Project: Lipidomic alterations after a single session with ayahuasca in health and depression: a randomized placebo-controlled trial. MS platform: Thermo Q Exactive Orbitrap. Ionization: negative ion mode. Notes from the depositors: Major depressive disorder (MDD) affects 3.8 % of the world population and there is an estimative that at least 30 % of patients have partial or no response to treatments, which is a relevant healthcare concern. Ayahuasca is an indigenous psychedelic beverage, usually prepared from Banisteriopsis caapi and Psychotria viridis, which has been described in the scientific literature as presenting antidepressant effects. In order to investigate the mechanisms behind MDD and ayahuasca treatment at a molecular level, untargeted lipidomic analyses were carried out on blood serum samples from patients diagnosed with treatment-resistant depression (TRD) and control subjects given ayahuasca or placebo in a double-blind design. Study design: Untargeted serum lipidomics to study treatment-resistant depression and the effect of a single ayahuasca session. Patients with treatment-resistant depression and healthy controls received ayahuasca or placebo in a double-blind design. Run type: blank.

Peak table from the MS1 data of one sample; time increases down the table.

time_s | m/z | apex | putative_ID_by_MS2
666 | 830.5486 | 3.5e6 |
666 | 389.2734 | 1.9e6 |
666 | 907.5624 | 1.7e6 |
666 | 979.5610 | 9.2e5 |
666 | 1039.5292 | 8.8e5 |
666 | 833.5453 | 8.2e5 |
666 | 749.5525 | 7.4e5 |
666 | 1041.5294 | 6.8e5 |
666 | 913.5571 | 6.1e5 |
667 | 854.5931 | 7.3e6 |
667 | 199.0456 | 7.3e5 |
667 | 795.5692 | 7.2e5 |
668 | 773.5977 | 8.6e5 |
668 | 759.7600 | 7.6e5 |
669 | 217.0140 | 5.5e5 |
669 | 839.5743 | 5.0e5 |
669 | 829.5468 | 5.2e6 |
669 | 981.5613 | 5.2e5 |
670 | 793.5671 | 1.9e6 |
670 | 451.4523 | 5.9e5 |
671 | 853.5907 | 1.2e7 |
671 | 936.5959 | 9.8e5 |
671 | 935.5940 | 9.1e5 |
671 | 1040.5315 | 6.2e5 |
672 | 855.5927 | 3.9e6 |
672 | 832.5464 | 1.7e6 |
672 | 985.5974 | 9.0e5 |
672 | 799.5539 | 6.3e5 |
672 | 875.5734 | 6.2e5 |
672 | 849.6316 | 5.1e5 |
673 | 577.5931 | 8.2e5 |
673 | 591.6085 | 1.0e6 |
673 | 904.5853 | 8.1e5 |
673 | 701.5942 | 6.4e5 |
674 | 143.1077 | 2.5e6 | C8H15O2-
674 | 986.5993 | 8.0e5 |
675 | 762.5990 | 1.7e6 |
675 | 895.6381 | 7.7e5 |
676 | 761.5980 | 2.0e6 |
676 | 803.6446 | 1.6e6 |
676 | 801.8075 | 6.7e5 |
676 | 778.5876 | 1.5e7 |
676 | 927.6323 | 2.1e6 |
676 | 781.5913 | 1.6e6 |
676 | 902.5884 | 1.4e6 |
676 | 903.5850 | 1.3e6 |
676 | 929.6045 | 1.2e6 |
676 | 865.6070 | 1.0e6 |
676 | 841.5903 | 7.1e5 |
676 | 867.6074 | 5.6e5 |
676 | 979.6045 | 5.4e5 |
677 | 777.6168 | 1.6e7 |
677 | 715.5852 | 1.5e6 |
677 | 763.5993 | 7.2e5 |
678 | 751.5690 | 1.0e7 |
678 | 925.6306 | 5.1e6 |
678 | 901.5859 | 2.0e6 |
678 | 829.5851 | 1.9e6 |
678 | 716.5874 | 1.1e6 |
678 | 545.0155 | 6.3e5 |
679 | 775.6132 | 6.4e7 |
679 | 779.5894 | 9.3e6 |
679 | 778.6174 | 3.8e6 |
679 | 928.5995 | 1.5e6 |
679 | 619.6398 | 7.5e5 |
679 | 866.6092 | 7.2e5 |
680 | 538.9986 | 8.2e5 |
680 | 857.6153 | 9.7e5 |
680 | 198.0481 | 7.5e5 |
681 | 804.6473 | 1.2e6 |
681 | 831.5872 | 5.4e5 |
682 | 633.6553 | 6.2e5 |
684 | 661.6870 | 6.0e5 |
684 | 699.6151 | 4.8e5 |
686 | 675.7025 | 5.4e5 |
686 | 216.9920 | 5.3e5 |
690 | 703.7335 | 5.0e5 |
690 | 198.0523 | 9.5e5 |
693 | 717.7491 | 5.8e5 |
696 | 407.1868 | 1.2e6 |
696 | 337.2362 | 1.5e6 |
700 | 421.2995 | 1.2e6 |
700 | 393.2679 | 9.0e5 |
700 | 401.2183 | 6.8e5 |
701 | 311.2956 | 5.3e5 |
703 | 465.4311 | 5.8e5 |
704 | 255.1968 | 1.9e6 |
705 | 683.5947 | 1.0e6 |
705 | 331.1763 | 6.7e5 |
707 | 381.3375 | 1.0e6 |
708 | 371.2076 | 5.6e5 |
708 | 363.2028 | 5.1e5 |
710 | 339.2903 | 1.2e6 |
710 | 300.2626 | 8.0e5 |
710 | 331.1400 | 7.7e5 |
710 | 317.1968 | 6.7e5 |
710 | 215.1289 | 5.0e5 |
710 | 329.1607 | 7.7e5 |
710 | 389.2183 | 5.0e5 |
710 | 403.2338 | 4.8e5 |
711 | 256.2365 | 3.1e6 |
711 | 415.2340 | 8.4e5 |
711 | 343.1762 | 6.0e5 |
711 | 359.2077 | 5.8e5 |
711 | 257.2124 | 4.9e5 |
712 | 339.3267 | 5.7e5 |
712 | 345.1919 | 5.3e5 |
712 | 411.3481 | 5.3e5 |
713 | 373.1869 | 8.4e5 |
713 | 298.2468 | 6.4e5 |
713 | 381.2624 | 5.2e5 |
713 | 301.1657 | 6.1e5 |
714 | 155.0714 | 8.4e5 |
714 | 303.1450 | 4.9e5 |
714 | 433.2083 | 4.9e5 |
715 | 242.2207 | 6.1e5 |
715 | 361.1870 | 5.9e5 |
715 | 113.0609 | 5.7e5 |
715 | 403.1972 | 5.5e5 |
715 | 255.2331 | 1.8e7 |
715 | 315.1451 | 8.5e5 |
716 | 305.1607 | 5.2e5 |
716 | 325.2384 | 5.0e5 |
716 | 301.2021 | 4.8e5 |
717 | 227.1654 | 6.1e5 |
717 | 215.1653 | 4.8e5 |
718 | 283.2643 | 2.2e7 |
718 | 213.1497 | 2.1e6 |
718 | 185.1547 | 1.1e6 |
718 | 345.1556 | 6.7e5 |
718 | 445.2441 | 5.5e5 |
718 | 366.2707 | 5.3e5 |
718 | 199.1704 | 2.3e6 | C12H23O2-
718 | 171.1027 | 1.8e6 | C9H15O3-
718 | 684.5980 | 5.3e5 |
718 | 419.2284 | 5.1e5 |
719 | 199.0977 | 8.8e5 |
719 | 242.1763 | 5.7e5 |
720 | 317.1605 | 9.2e5 |
720 | 389.1820 | 6.4e5 |
720 | 459.2602 | 5.3e5 |
721 | 281.2487 | 1.1e6 |
721 | 241.1083 | 1.1e6 |
721 | 271.2282 | 8.3e5 |
721 | 169.0870 | 6.3e5 |
721 | 255.1240 | 5.4e5 |
722 | 283.1916 | 8.8e5 |
722 | 185.1184 | 6.3e5 |
722 | 347.1713 | 4.9e5 |
723 | 284.2677 | 4.2e6 |
723 | 116.9286 | 8.8e5 |
723 | 405.2678 | 6.9e5 |
723 | 225.1136 | 5.9e5 |
723 | 269.2488 | 1.9e6 |
723 | 659.5503 | 1.2e6 |
723 | 201.1133 | 9.9e5 | C10H17O4-
723 | 271.1189 | 7.6e5 |
723 | 429.2130 | 5.2e5 |
724 | 227.2017 | 3.6e6 | C14H27O2-
724 | 299.2592 | 3.5e6 |
724 | 213.1861 | 1.4e6 |
724 | 269.2124 | 9.3e5 |
724 | 359.1714 | 8.1e5 |
724 | 357.1920 | 6.7e5 |
724 | 253.2174 | 5.5e5 |
724 | 187.0976 | 5.3e5 |
725 | 241.2174 | 3.1e6 |
725 | 185.0820 | 9.1e5 |
725 | 243.1238 | 8.4e5 |
725 | 297.2800 | 6.8e5 |
725 | 333.1556 | 5.8e5 |
725 | 285.2709 | 5.7e5 |
725 | 115.9208 | 3.6e6 |
725 | 417.2125 | 1.2e6 |
725 | 241.1446 | 6.9e5 |
725 | 275.1502 | 5.9e5 |
725 | 299.1864 | 5.7e5 |
725 | 227.1291 | 5.0e5 |
725 | 229.1444 | 4.9e5 |
726 | 143.0713 | 9.0e5 | C7H11O3-
726 | 137.0275 | 8.4e5 |
726 | 423.3845 | 7.3e5 |
726 | 289.1294 | 5.2e5 |
726 | 413.2209 | 5.1e5 |
727 | 259.1552 | 7.0e5 |
728 | 325.3112 | 5.7e5 |
728 | 257.1396 | 7.8e5 |
729 | 431.2286 | 6.8e5 |
729 | 201.0769 | 6.1e5 |
730 | 124.9914 | 1.3e7 |
730 | 158.9755 | 8.1e6 |
730 | 100.9337 | 1.1e6 |
730 | 159.9756 | 1.0e6 |
730 | 259.1188 | 6.9e5 |
730 | 345.2283 | 5.1e5 |
730 | 197.9632 | 4.9e5 |
730 | 167.9317 | 4.8e5 |
731 | 293.1761 | 2.1e6 |
731 | 686.5692 | 9.0e5 |
731 | 144.0454 | 6.2e5 |
